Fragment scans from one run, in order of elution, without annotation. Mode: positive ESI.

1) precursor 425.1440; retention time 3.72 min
425.1392 100
407.1382 25
407.1881 25
379.1506 18
393.1220 15
365.1317 13
351.1570 11
361.1379 11
393.1675 11
327.2385 9
389.1322 8
362.1240 8
406.1849 8
375.1171 7
364.1405 7
389.1715 7
363.1446 6
257.1173 6
351.1207 6
365.1718 6
406.1484 6
245.1164 6
380.1351 6
191.1060 6
379.1904 5
337.1416 5
347.1245 5
229.0864 5
288.1227 5
360.1438 5
317.1427 5
362.1623 5
233.0798 5
196.0953 5
248.0889 5
269.1173 5

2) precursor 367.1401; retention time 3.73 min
349.1380 100
335.1228 48
349.1769 42
321.1428 42
307.1277 35
303.1253 29
335.1599 22
348.1455 21
243.1003 20
306.1350 19
275.1250 18
331.1221 18
293.1493 16
289.1039 16
285.1124 16
261.1114 16
293.1123 15
307.1646 15
339.1591 15
317.1128 14
304.1176 14
350.1236 13
257.1165 13
322.1294 13
321.1813 13
259.1320 12
290.1026 12
189.0892 11
334.1258 11
219.1010 11
348.2183 11
260.1278 11
279.1331 11
348.1807 11
325.1410 10
229.1212 10

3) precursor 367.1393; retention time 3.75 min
349.1392 100
335.1250 67
349.1773 59
321.1423 58
307.1288 47
303.1219 34
335.1618 32
348.1447 26
261.1078 22
293.1516 21
331.1248 20
317.1138 18
293.1135 18
285.1116 18
306.1343 17
322.1290 16
289.1117 16
348.1818 16
243.1009 16
350.1594 15
339.1602 15
257.1178 15
307.1656 14
325.1421 14
167.0695 13
271.0966 13
275.1290 13
279.1353 12
350.1253 12
219.1012 12
229.1207 11
245.1155 11
247.0965 11
182.0806 11
248.0897 11
290.1024 10

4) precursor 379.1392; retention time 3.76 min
361.1366 100
361.1746 94
333.1423 59
347.1622 52
347.1236 45
319.1290 39
333.1826 28
305.1499 23
315.1256 21
346.1299 21
360.1449 20
301.1143 20
343.1234 19
361.0930 18
335.1614 16
337.1390 15
360.1797 15
319.1641 15
271.1325 15
329.1133 15
291.1312 14
351.1582 14
329.1516 14
255.1015 13
305.1134 13
334.1637 13
189.0892 12
251.1068 12
360.2201 11
273.1124 10
169.0995 10
307.1294 9
362.1226 9
343.1603 9
103.1085 9
324.3933 9

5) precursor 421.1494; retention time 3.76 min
421.1522 100
403.1935 11
403.1423 10
389.1354 7
375.1532 6
361.1420 6
377.1664 4
389.1743 3
385.1406 3
357.1436 3
359.1526 3
376.1433 3
379.1518 2
375.1924 2
347.1237 2
404.1336 2
273.0497 2
343.1286 2
377.1241 2
360.1461 2
218.0830 2
358.1661 2
234.2737 2
172.0540 2
393.1638 1
187.1428 1
371.1640 1
361.3268 1
357.1817 1
395.1096 1
194.1166 1
332.1507 1
141.0552 1
101.1375 1
61.9211 1
57.0617 1

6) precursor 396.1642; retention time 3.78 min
379.1512 100
351.1580 60
365.1362 52
333.1440 50
337.1406 45
379.1997 37
361.1292 37
323.1262 30
319.1276 30
347.1281 26
315.1226 26
305.1150 25
273.1106 24
301.1024 23
352.1378 22
365.1732 20
287.1295 18
334.1325 18
323.1630 18
396.1670 18
369.1415 17
231.1020 16
269.1161 16
320.1151 16
247.0961 16
281.1173 15
201.0916 15
290.1406 15
291.1255 14
369.1731 14
343.1212 13
305.1495 13
215.1065 13
227.1069 13
292.1185 12
257.0821 12

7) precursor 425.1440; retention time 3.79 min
425.1393 100
407.1378 31
327.2390 28
407.1897 25
379.1476 19
361.1378 19
365.1361 16
389.1300 15
393.1266 14
393.1714 13
347.1231 13
351.1575 11
375.1182 10
301.1065 10
343.1178 9
375.1566 9
337.1406 9
362.1620 8
315.1232 8
318.1351 8
217.0849 8
333.1425 8
351.1201 7
319.1218 7
406.1515 7
347.1602 7
365.1724 7
109.0638 7
333.1046 7
229.1219 6
392.1332 6
253.1207 6
346.1284 6
380.1360 6
380.1743 6
383.1457 6

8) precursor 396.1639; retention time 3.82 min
379.1512 100
351.1576 94
365.1355 69
337.1392 68
333.1422 58
361.1300 42
315.1234 42
319.1280 42
379.1895 40
352.1387 38
323.1255 31
334.1289 27
273.1105 27
287.1273 27
396.1695 24
347.1215 24
291.1252 23
231.1010 22
362.1252 22
323.1617 21
380.1358 21
289.1445 20
292.1208 19
227.1066 19
305.1107 18
245.1166 17
351.1229 17
213.0901 17
305.1433 17
219.1013 16
281.1166 16
215.1050 16
297.1480 16
365.1729 16
378.1909 16
265.1194 16

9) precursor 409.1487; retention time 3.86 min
409.1510 100
391.1470 25
363.1534 18
377.1350 16
391.1967 12
349.1395 11
345.1324 10
331.1231 8
373.1316 8
359.1217 7
335.1246 7
346.1309 5
377.1730 5
365.1691 5
349.1785 5
365.1222 5
327.1254 5
303.1277 5
317.1451 5
392.1332 5
271.0957 4
335.1615 4
381.1353 4
313.1106 4
321.1434 4
299.1281 4
347.1528 3
259.0966 3
332.1125 3
376.1426 3
333.1389 3
257.1162 3
203.0683 3
392.1733 3
285.1127 3
269.1562 3

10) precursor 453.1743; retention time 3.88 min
435.3312 100
435.1830 48
322.2480 37
435.1353 27
375.1543 24
407.1897 22
417.1646 21
407.1422 17
403.1492 17
389.1327 16
421.1584 16
347.1184 15
393.1638 15
389.1654 15
375.1120 14
379.1497 14
361.1388 13
283.1312 13
391.1421 13
393.1273 13
376.1417 12
371.1566 12
311.1283 12
357.1408 12
409.1494 12
343.1208 12
434.1786 11
301.1095 11
329.1437 10
329.1056 10
365.1349 10
385.1369 10
315.1255 10
421.1182 10
351.1578 9
283.0955 9

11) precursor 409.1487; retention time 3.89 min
409.1508 100
391.1452 27
377.1345 16
349.1386 15
363.1544 14
391.1964 12
345.1366 10
373.1347 8
331.1224 7
335.1224 6
377.1730 6
359.1242 6
347.1535 5
392.1366 5
303.1265 5
349.1787 5
285.1112 4
381.1688 4
299.1274 4
364.1407 4
275.1277 4
365.1660 4
271.0959 4
285.1494 3
346.1308 3
327.1233 3
257.1156 3
348.1495 3
287.1269 3
317.1094 3
365.1223 3
364.1804 3
309.1112 3
289.1079 3
304.1204 3
333.1453 3

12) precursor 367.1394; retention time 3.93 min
349.1386 100
335.1226 68
349.1784 63
321.1403 57
307.1262 44
331.1170 34
285.1110 30
335.1591 29
303.1241 29
261.1098 26
243.1007 25
293.1101 22
293.1523 22
275.1233 21
289.1100 21
257.1134 21
215.1059 20
271.0955 18
322.1288 18
339.1570 17
317.1115 17
259.1314 17
201.0895 17
217.1213 17
231.1364 16
270.0734 16
229.0837 16
350.1230 16
229.1207 15
233.1157 15
348.1438 15
247.0960 15
189.0893 14
219.1002 14
307.1648 14
245.1166 14

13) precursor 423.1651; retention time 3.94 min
423.1710 100
405.1674 13
391.1504 11
377.1748 9
405.1230 8
363.1560 7
379.1371 7
387.1580 6
361.1256 5
349.1401 5
377.1349 5
359.1597 5
345.1422 4
363.1195 4
361.1658 4
341.1411 4
378.1549 4
222.1127 4
391.1896 4
300.1214 3
391.1086 3
373.1421 3
405.2059 3
333.1461 3
337.1739 3
243.0663 2
360.1424 2
253.1244 2
408.9712 2
363.1952 2
313.1060 2
159.0801 2
149.9904 2
406.1846 2
257.1174 2
107.0415 2

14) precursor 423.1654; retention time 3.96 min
405.1643 100
391.1496 56
363.1563 43
377.1741 43
349.1402 32
345.1434 27
405.1211 25
361.1279 24
373.1390 23
359.1549 23
377.1311 23
331.1282 22
379.1376 22
359.1168 18
406.1497 17
387.1515 17
222.1129 16
360.1467 15
391.1895 15
391.1061 15
244.0721 14
124.0748 13
299.1284 13
341.1040 12
405.2031 12
307.1347 11
285.1151 10
89.0750 10
376.0450 10
358.3172 10
215.1061 10
59.9429 10
303.1321 10
243.1022 10
319.1341 10
363.1164 9

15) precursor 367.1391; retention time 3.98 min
367.1442 100
349.1392 33
335.1226 21
321.1408 20
307.1271 16
349.1789 14
303.1211 12
335.1596 10
275.1275 9
261.1080 9
289.1074 9
285.1098 9
257.1163 9
331.1161 9
322.1288 8
243.1003 7
293.1185 7
229.1207 7
219.0996 6
259.1315 6
317.1107 6
306.1328 6
293.1514 6
271.0955 5
247.0955 5
189.0892 5
231.0995 5
307.1628 5
233.1162 5
201.0896 5
245.1156 5
325.1410 5
350.1578 5
275.0967 5
215.1047 5
334.1278 5

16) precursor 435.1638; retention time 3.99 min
435.1692 100
417.1618 19
403.1494 11
389.1703 9
375.1534 8
357.1391 6
399.1484 5
371.1548 5
389.1287 5
417.2031 4
353.1393 4
391.1383 4
373.1289 4
329.1402 4
385.1418 4
373.1677 4
311.1293 4
361.1404 3
343.1575 3
325.1424 3
375.1127 3
417.1221 3
391.1813 3
377.1750 3
329.1035 3
372.1444 3
339.1262 3
343.1213 3
403.1906 3
297.1480 3
267.0994 2
271.1310 2
390.1555 2
407.1841 2
281.1540 2
307.1285 2

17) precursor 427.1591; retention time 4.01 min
381.1728 100
409.1662 83
353.1373 66
367.1529 57
409.2025 57
349.1393 48
335.1261 46
217.0855 42
339.1614 42
291.1380 42
339.1227 41
408.2393 41
311.1314 40
391.1906 38
367.1173 37
364.1419 37
377.1358 37
219.1030 36
323.1305 35
229.1206 35
193.0849 35
408.2003 34
147.0793 34
382.1451 32
215.1052 32
163.0753 31
364.1802 31
137.0592 30
363.1668 29
353.1767 28
195.1174 24
281.1191 23
346.1347 23
255.0990 22
177.0911 22
395.1494 22

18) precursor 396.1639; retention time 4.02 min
379.1525 100
365.1362 89
351.1600 77
337.1410 62
379.1979 51
333.1368 46
323.1259 39
273.1099 38
319.1266 37
315.1212 36
361.1285 33
347.1186 32
301.1091 27
369.1403 26
291.1251 25
231.1017 25
323.1637 24
229.1221 24
255.1005 24
365.1738 24
305.1408 23
177.0904 23
380.1399 23
352.1425 23
245.1174 23
257.1173 23
271.1325 23
217.0857 22
361.1763 21
269.1172 21
205.0862 20
305.1119 20
334.1326 20
277.1124 20
355.1547 19
259.0964 18

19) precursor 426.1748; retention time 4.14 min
409.1645 100
367.1565 65
381.1745 58
364.1457 47
349.1427 47
381.1363 46
353.1396 45
363.1568 43
307.1324 37
335.1275 37
395.1542 36
321.1115 35
339.1607 35
353.1765 34
321.1469 34
391.1491 34
345.1419 34
382.1142 31
365.1693 30
337.1475 29
335.1641 29
219.1019 28
151.0753 27
227.1060 27
339.1255 27
325.1449 26
381.2075 26
191.1057 26
327.1251 26
331.1231 26
231.1006 25
297.1134 25
215.1043 23
233.0816 23
319.1303 22
223.1131 22

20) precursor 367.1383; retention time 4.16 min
349.1364 100
335.1229 75
321.1404 64
307.1271 55
349.1823 54
303.1190 42
335.1598 41
331.1180 38
261.1089 33
293.1545 33
289.1082 31
285.1116 30
265.1211 30
275.1239 29
293.1128 28
331.1557 28
243.1002 27
215.1053 25
339.1577 25
305.1386 24
321.1816 24
306.1325 23
339.1246 22
271.0956 22
348.1442 22
322.1641 22
229.1217 21
245.1159 21
233.1155 21
322.1293 21
229.0851 21
203.1055 20
350.1595 20
201.0897 19
303.1604 19
211.1096 19

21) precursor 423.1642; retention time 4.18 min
405.1636 100
377.1716 58
391.1476 54
363.1579 53
361.1252 35
345.1417 34
359.1527 33
349.1392 31
379.1373 31
405.2046 30
378.1547 25
387.1493 25
390.1566 23
404.1735 23
373.1380 22
344.1499 19
391.1037 19
341.1378 18
379.1804 18
391.1890 17
359.1124 16
299.1241 15
405.1210 15
300.1201 14
195.0648 13
285.1110 13
289.1425 13
321.1431 13
317.1450 13
109.8668 12
94.1017 12
297.8364 12
274.1077 12
295.1316 11
247.0927 11
125.8768 11

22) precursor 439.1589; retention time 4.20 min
439.1610 100
421.1585 27
393.1689 16
407.1386 14
379.1506 14
361.1390 13
421.2039 10
365.1365 10
375.1533 9
347.1651 9
389.1351 9
403.1495 9
377.1618 8
407.1844 8
343.1547 7
315.1253 7
297.1150 7
313.1451 7
347.1212 6
329.1442 6
377.1228 6
333.1408 6
376.1790 6
403.1939 5
343.1204 5
149.0595 5
243.1019 5
175.0766 5
288.1237 5
203.1065 5
217.0856 5
379.1913 5
257.1171 5
279.1034 5
175.1123 5
159.0802 5

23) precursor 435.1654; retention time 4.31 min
435.1697 100
417.1590 17
389.1658 8
403.1477 7
375.1534 7
371.1523 7
357.1410 4
343.1260 4
311.1296 4
353.1407 4
391.1388 4
417.1977 4
325.1457 3
315.1255 3
373.1691 3
347.1519 3
343.1598 3
329.1424 3
385.1375 3
399.1512 3
391.1821 3
345.1365 3
361.1393 3
371.1159 3
372.1444 3
283.1334 3
271.0959 2
403.1890 2
287.1310 2
205.0858 2
311.1647 2
373.1287 2
207.1022 2
313.1482 2
403.1078 2
389.1278 2

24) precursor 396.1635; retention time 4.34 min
379.1483 100
365.1348 91
379.1960 89
351.1597 81
337.1450 71
315.1246 68
319.1191 66
333.1343 62
361.1268 57
365.1744 54
287.1273 49
231.1002 49
323.1660 48
273.1104 46
245.1165 41
369.1738 39
301.1086 38
352.1419 37
295.1333 37
305.1452 37
219.1018 36
227.1066 34
323.1271 33
334.1328 33
369.1361 32
259.0960 31
309.1505 30
287.0936 29
297.1123 29
305.1093 29
215.1065 29
347.1257 28
257.1177 28
173.0962 28
269.1176 28
291.1267 28

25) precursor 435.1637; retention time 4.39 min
435.1687 100
417.1562 13
389.1658 8
403.1473 8
375.1537 7
391.1320 5
417.1990 5
417.1171 4
399.1502 4
373.1671 4
371.1512 4
403.1890 4
329.1386 4
357.1386 4
339.1231 4
361.1366 4
343.1547 4
347.1547 3
353.1396 3
385.1407 3
343.1220 3
297.1114 3
391.1756 3
390.1539 3
325.1445 3
241.1209 3
255.1363 3
245.1163 3
311.1269 3
327.1613 3
299.1271 3
285.1117 3
333.1387 2
269.1160 2
393.1685 2
315.1261 2

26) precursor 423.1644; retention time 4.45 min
423.1698 100
405.1596 19
391.1497 12
377.1665 11
363.1570 10
379.1314 8
405.2058 7
359.1550 6
345.1394 6
391.1896 6
331.1242 5
317.1436 5
349.1357 5
405.1158 4
313.1454 4
327.1255 4
387.1503 4
373.1385 4
379.1764 4
361.1270 4
361.1678 4
273.1103 4
229.1227 3
215.1051 3
285.1483 3
255.1019 3
313.1134 3
346.1312 3
217.1210 3
205.0854 3
185.0950 3
213.1279 3
243.1003 3
345.0982 3
363.1140 3
378.1585 3

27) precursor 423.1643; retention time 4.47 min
423.1686 100
405.1621 18
391.1514 14
359.1505 11
377.1710 10
363.1580 10
345.1364 9
313.1427 9
387.1402 7
379.1351 7
349.1402 7
405.1204 6
405.2047 6
317.1405 6
331.1245 6
361.1660 6
349.1833 6
299.1287 5
373.1391 5
327.1258 5
257.1178 4
331.1573 4
377.1297 4
231.1015 4
285.1136 4
341.1416 4
295.1327 4
163.0743 4
201.0909 4
361.1275 4
325.1428 4
391.1029 4
181.0849 3
315.1591 3
303.1248 3
347.1147 3

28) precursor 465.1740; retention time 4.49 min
447.1685 100
433.1575 85
415.1500 49
419.1771 43
405.1627 37
421.1467 35
373.1383 32
341.1392 30
387.1572 29
429.1989 27
361.1260 26
299.1281 26
447.1266 26
429.1585 25
391.1520 25
285.1120 25
375.1486 22
385.1714 22
313.1437 21
389.1646 21
271.1313 21
355.1204 20
387.1116 20
301.1074 20
420.1659 19
433.1132 19
297.1463 19
327.0850 19
358.1648 19
281.1146 18
355.1556 18
313.1087 18
383.1512 18
339.1610 18
345.1352 14
333.0998 14

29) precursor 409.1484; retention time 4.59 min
409.1447 100
391.1342 17
345.1346 12
363.1453 11
391.1828 11
377.1277 11
349.1313 11
303.1225 11
331.1187 10
257.1163 8
299.1278 8
285.1104 7
373.1650 6
327.1223 6
347.1465 6
345.1693 6
313.1068 6
373.1244 6
377.1770 6
271.0957 5
287.1260 5
269.1160 5
271.1309 5
317.1404 5
243.1003 5
359.1202 5
261.1110 5
259.1313 5
327.1589 4
275.1268 4
285.1469 4
227.1055 4
289.1085 4
231.0999 4
331.1556 4
363.1906 4

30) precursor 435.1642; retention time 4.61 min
435.1682 100
417.1551 11
403.1477 7
417.2068 7
389.1639 6
375.1512 6
371.1488 5
329.1378 5
357.1386 5
361.1354 4
391.1761 4
399.1468 4
373.1649 4
343.1204 3
391.1371 3
343.1558 3
283.0960 3
373.1268 3
347.1546 3
301.1441 3
297.1118 3
399.1850 3
315.1230 3
403.1023 3
283.1326 2
325.1433 2
213.1259 2
389.1261 2
407.1837 2
403.1885 2
313.1440 2
217.1205 2
361.1759 2
327.1605 2
285.1487 2
390.1554 2

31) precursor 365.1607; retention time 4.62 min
365.1639 100
347.1552 31
301.1449 25
333.1456 23
319.1576 22
329.1399 16
259.1068 16
305.1472 14
287.1256 13
319.1203 11
259.1336 11
245.1156 11
347.1142 10
273.1100 10
241.1221 10
255.1374 9
273.1458 9
283.1334 9
229.1210 8
227.1061 8
287.0904 8
301.1093 8
291.1326 7
215.1062 7
243.1010 7
231.1367 6
257.1521 6
305.1077 6
320.1487 6
217.1220 6
217.0842 6
203.1056 6
231.1011 6
333.1021 6
201.0900 6
245.0807 6

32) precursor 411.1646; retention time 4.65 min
411.1696 100
393.1661 37
379.1529 35
351.1517 29
365.1695 28
315.1213 27
287.1275 25
337.1475 22
333.1393 22
347.1533 21
375.1401 18
329.1374 18
259.1298 17
319.1226 17
273.1125 17
365.1372 15
361.1341 15
245.1149 14
301.1432 14
323.1245 14
269.1164 14
227.1053 14
203.1052 13
394.1532 13
259.0940 13
376.1461 13
366.1562 11
207.1000 11
301.1066 11
297.1114 11
247.0934 11
311.1255 10
283.1312 10
357.1313 10
201.0892 10
231.0995 10

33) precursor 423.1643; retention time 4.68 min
423.1675 100
405.1569 18
363.1544 10
377.1662 10
359.1487 9
317.1369 9
345.1349 8
391.1462 8
313.1438 7
373.1367 6
341.1376 6
327.1226 6
361.1555 6
349.1400 6
379.1373 5
405.2031 5
387.1475 5
299.1284 5
379.1765 5
243.1013 5
331.1221 4
285.1483 4
241.1234 4
361.1239 4
257.1168 4
243.1383 4
271.1329 4
363.1110 4
285.1125 4
217.0854 4
377.1266 4
219.1015 4
253.1222 4
406.1526 4
331.1592 3
297.1471 3

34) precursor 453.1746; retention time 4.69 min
435.1752 100
421.1563 88
393.1659 69
407.1866 58
329.1383 56
417.1504 56
357.1352 47
389.1625 47
379.1481 45
371.1507 44
435.1277 43
375.1488 43
243.1001 41
403.1452 40
273.1108 38
269.1158 38
409.1450 37
283.1317 36
241.1222 35
407.1371 35
259.0959 34
311.1253 33
315.1207 33
365.1351 33
347.1137 33
245.1159 33
189.0896 32
123.0794 32
231.0993 32
205.0843 31
390.1585 31
167.0686 30
361.1718 30
299.1247 29
191.1049 28
165.0901 28

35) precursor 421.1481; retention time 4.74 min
421.1444 100
403.1858 9
403.1327 6
389.1299 5
361.1322 5
389.1701 5
375.1425 4
377.1546 4
359.1453 4
315.1245 4
357.1335 3
357.1734 3
329.1421 3
269.1170 3
297.1125 3
375.1888 3
343.1216 3
333.1375 3
385.1667 3
287.1264 3
315.1598 3
311.1289 3
339.1603 2
271.1325 2
255.1014 2
361.1740 2
371.1587 2
339.1246 2
301.1433 2
243.1002 2
269.1543 2
347.1582 2
297.1479 2
255.1391 2
301.1093 2
299.1325 2

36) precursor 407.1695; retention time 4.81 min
407.1738 100
389.1614 22
343.1550 16
361.1649 16
375.1534 12
347.1125 10
361.1268 10
315.1250 10
347.1505 10
283.1322 10
329.1393 10
301.1427 9
389.1133 9
311.1273 8
315.1597 8
325.1430 8
371.1509 8
343.1173 8
329.1025 8
273.1112 7
375.1092 7
333.1378 7
301.1079 6
287.1257 6
269.1154 6
297.1462 6
363.1423 6
345.1638 6
345.1342 5
297.1089 5
357.1298 5
245.1140 5
215.1064 5
255.1008 5
259.0953 5
203.1066 5

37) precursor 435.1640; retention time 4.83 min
435.1664 100
417.1508 10
389.1582 8
403.1431 7
375.1491 7
329.1379 7
371.1511 6
417.2068 6
357.1360 6
373.1635 5
311.1277 4
343.1551 4
391.1316 4
347.1502 4
325.1451 4
283.1326 3
301.1439 3
361.1336 3
315.1242 3
399.1453 3
339.1239 3
343.1208 3
269.1170 3
313.1427 3
297.1111 3
353.1752 3
287.1270 3
391.1762 2
399.1833 2
231.1010 2
385.1338 2
311.1627 2
285.1129 2
255.1378 2
273.1126 2
327.1600 2

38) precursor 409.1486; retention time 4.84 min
409.1443 100
391.1344 15
363.1443 15
303.1228 12
345.1334 11
331.1189 11
391.1930 11
349.1334 10
285.1098 9
377.1736 9
317.1394 9
377.1273 8
289.1072 8
345.1709 7
313.1085 7
327.1586 7
257.1153 7
299.1278 7
313.1435 6
373.1675 6
271.0943 6
271.1323 6
245.1151 5
365.1570 5
335.1176 5
287.1276 5
303.1581 5
327.1222 5
317.1049 5
373.1237 5
243.1001 5
331.1558 5
233.1160 5
285.1483 5
261.1115 5
173.0952 4

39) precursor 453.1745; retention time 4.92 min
435.1703 100
421.1563 74
329.1393 70
407.1837 67
375.1516 62
389.1652 57
357.1306 56
361.1330 51
347.1165 50
403.1467 48
311.1286 46
393.1611 45
409.1460 43
301.1062 42
219.1004 37
339.1223 37
217.0848 36
343.1546 35
269.1164 35
205.0847 35
379.1489 35
315.1252 34
257.1177 34
271.1311 34
347.1516 33
371.1476 32
425.1638 32
301.1435 31
245.1151 31
203.0698 30
287.1291 30
333.1380 30
193.0854 29
217.1211 29
325.1426 29
177.0899 28

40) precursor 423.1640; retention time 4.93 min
423.1664 100
405.1563 17
345.1355 12
359.1503 12
391.1450 11
363.1504 10
341.1397 8
377.1603 8
317.1399 8
299.1289 7
327.1245 7
349.1356 7
387.1388 6
285.1130 6
259.0954 6
257.1139 6
331.1228 6
313.1444 6
387.1840 5
379.1362 5
331.1594 5
269.1176 5
271.1334 5
361.1657 5
215.1066 5
313.1075 5
363.1100 4
243.1015 4
281.1174 4
369.1352 4
241.1226 4
303.1234 4
327.1592 4
379.1760 4
341.1768 4
295.1328 4

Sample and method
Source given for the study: environmental samples
Acquired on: Q Exactive
Sample: setting: California Current Ecosystem, deep water (>500 m); material: deep seawater dissolved organic matter
Project: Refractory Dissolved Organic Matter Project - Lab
